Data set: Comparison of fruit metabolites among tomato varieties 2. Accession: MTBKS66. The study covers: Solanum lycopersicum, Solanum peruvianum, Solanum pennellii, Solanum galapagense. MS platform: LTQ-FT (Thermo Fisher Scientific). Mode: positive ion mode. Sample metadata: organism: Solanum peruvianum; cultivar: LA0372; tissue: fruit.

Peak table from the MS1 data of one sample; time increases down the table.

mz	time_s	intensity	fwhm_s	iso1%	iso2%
415.199	278	1.5e4	10	-	-
610.263	278	1.3e4	17	-	-
235.183	278	1.3e4	10	-	-
215.848	278	9.4e3	53	-	-
553.267	279	4.8e4	21	-	-
309.005	279	4.5e4	23	-	-
236.184	279	3.5e4	21	-	-
821.415	279	7.1e3	29	-	-
1101.694	281	6.5e4	12	-	-
810.380	281	5.0e4	15	78	-
1361.263	281	1.3e4	10	-	-
610.315	281	5.1e3	21	-	-
311.002	283	6.1e4	19	-	-
540.616	283	3.0e4	15	-	-
810.446	283	2.2e4	10	-	-
610.301	283	1.4e4	36	-	-
1361.297	283	9.5e3	17	-	-
1219.579	283	8.2e3	17	-	-
269.808	283	7.6e3	26	-	-
1103.707	284	1.4e4	19	-	-
1115.566	288	1.3e4	59	-	-
539.623	288	1.2e4	50	-	-
611.278	288	1.1e4	47	-	-
1361.770	288	8.5e3	52	-	-
1217.504	288	5.8e3	22	-	-
309.987	290	4.9e3	89	-	-
540.614	293	5.0e4	12	64	-
570.328	293	3.9e4	19	68	-
269.948	293	2.5e4	31	-	-
380.033	293	2.0e4	83	-	-
834.915	293	1.8e4	12	-	-
313.992	293	1.5e4	43	-	-
612.291	293	1.5e4	12	-	-
415.450	293	1.3e4	10	-	-
539.616	293	1.2e4	80	-	-
609.242	293	1.2e4	26	-	-
269.812	293	1.1e4	68	-	-
553.588	293	1.0e4	20	-	-
539.636	293	9.8e3	17	-	-
215.849	293	9.5e3	47	-	-
